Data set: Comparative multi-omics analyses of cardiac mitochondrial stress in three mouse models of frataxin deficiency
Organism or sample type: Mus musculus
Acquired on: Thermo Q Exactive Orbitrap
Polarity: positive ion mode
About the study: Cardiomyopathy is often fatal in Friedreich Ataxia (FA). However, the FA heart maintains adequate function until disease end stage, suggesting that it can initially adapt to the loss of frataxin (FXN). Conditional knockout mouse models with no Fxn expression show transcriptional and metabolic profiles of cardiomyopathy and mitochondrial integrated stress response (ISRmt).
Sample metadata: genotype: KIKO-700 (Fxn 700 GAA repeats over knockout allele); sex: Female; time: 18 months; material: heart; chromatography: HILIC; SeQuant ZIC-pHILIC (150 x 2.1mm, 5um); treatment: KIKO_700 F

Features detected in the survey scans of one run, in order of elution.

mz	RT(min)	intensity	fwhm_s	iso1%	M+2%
162.076	4.83	2.8e4	39	-	-
208.088	4.85	3.7e4	20	-	-
199.080	4.85	3.4e4	13	-	-
207.121	4.88	3.8e4	20	-	-
81.046	4.88	3.2e4	15	-	-
266.139	4.90	2.3e5	20	17	-
186.128	4.90	8.5e4	30	-	-
199.144	4.90	8.3e4	21	-	-
293.170	4.90	3.4e4	12	-	-
210.112	4.90	3.2e4	43	-	-
280.175	4.92	2.4e5	17	13	-
155.070	4.92	4.0e4	16	-	-
252.144	4.94	3.3e5	18	11	-
174.128	4.94	2.9e5	26	16	-
174.185	4.94	1.3e5	22	-	-
214.180	4.94	6.7e4	21	-	-
194.154	4.94	3.4e4	26	-	-
235.118	4.96	3.0e5	18	12	-
298.155	4.96	1.4e5	18	-	-
206.028	4.96	4.7e4	48	-	-
319.136	4.96	4.3e4	25	-	-
262.982	4.96	3.3e4	30	-	-
217.107	4.99	3.4e5	20	10	-
173.081	4.99	2.1e5	31	-	-
222.005	4.99	1.3e5	48	-	-
245.113	4.99	4.7e4	18	-	-
459.157	4.99	3.1e4	10	-	-
288.040	4.99	3.0e4	23	-	-
331.117	4.99	2.9e4	14	-	-
252.064	5.01	3.2e5	22	-	-
314.181	5.01	1.3e5	21	-	-
195.032	5.01	1.3e5	64	-	-
253.158	5.01	1.1e5	17	15	-
437.175	5.01	1.0e5	14	24	-
180.044	5.01	7.9e4	50	-	-
246.056	5.01	7.7e4	21	-	-
337.041	5.01	5.2e4	19	-	-
207.081	5.01	4.0e4	14	-	-
247.004	5.01	3.5e4	25	-	-
297.154	5.01	3.0e4	18	-	-
328.100	5.01	2.8e4	14	-	-
415.193	5.03	1.3e5	10	20	-
293.090	5.03	9.6e4	18	-	-
209.100	5.03	6.8e4	16	-	-
342.212	5.03	4.4e4	22	-	-
288.180	5.03	3.6e4	19	-	-
347.095	5.03	3.2e4	13	-	-
364.077	5.03	2.9e4	17	-	-
224.088	5.03	2.9e4	29	-	-
204.995	5.03	2.7e4	111	-	-
225.127	5.05	2.6e5	17	11	-
266.153	5.05	7.1e4	21	-	-
262.084	5.05	6.0e4	22	-	-
315.060	5.05	5.8e4	21	-	-
187.108	5.05	5.1e4	25	-	-
310.023	5.05	2.9e4	19	-	-
299.158	5.05	2.8e4	18	-	-
150.128	5.07	1.3e5	19	-	-
208.111	5.07	7.7e4	17	-	-
83.063	5.07	5.6e4	28	-	-
114.070	5.07	4.3e4	25	-	-
248.164	5.07	3.7e4	68	-	-
139.018	5.09	8.1e4	62	-	-
114.071	5.09	3.8e4	13	-	-
164.067	5.09	3.5e4	47	-	-
239.106	5.09	3.0e4	9	-	-
199.039	5.11	8.7e4	37	-	-
238.180	5.11	6.9e4	27	-	-
172.094	5.11	6.8e4	8	-	-
290.196	5.11	5.5e4	23	-	-
123.092	5.11	4.6e4	9	-	-
208.117	5.11	3.6e4	13	-	-
166.108	5.11	2.8e4	8	-	-
220.137	5.13	5.5e4	17	-	-
182.190	5.13	4.6e4	178	-	-
185.021	5.13	4.4e4	40	-	-
114.062	5.13	3.4e4	6	-	-
170.118	5.13	2.8e4	13	-	-
208.075	5.16	9.4e4	34	-	-
232.119	5.16	4.5e4	10	-	-
71.049	5.16	4.5e4	6	-	-
275.074	5.16	4.3e4	5	-	-
312.111	5.16	4.0e4	6	-	-
232.170	5.18	1.7e5	16	-	-
85.028	5.18	1.0e5	10	-	-
394.095	5.18	5.6e4	7	-	-
192.945	5.18	5.2e4	6	-	-
389.059	5.18	4.5e4	5	-	-
208.118	5.18	3.9e4	17	-	-
248.128	5.18	3.7e4	18	-	-
232.132	5.18	3.5e4	10	-	-
405.036	5.18	3.2e4	5	-	-
399.986	5.20	4.6e4	7	-	-
759.221	5.20	3.8e4	6	-	-
427.005	5.22	8.9e4	10	-	-
353.069	5.22	5.2e4	9	-	-
388.053	5.22	4.9e4	9	-	-
233.152	5.24	2.8e5	18	-	-
107.967	5.24	1.8e5	10	-	-
122.547	5.24	1.6e5	6	-	-
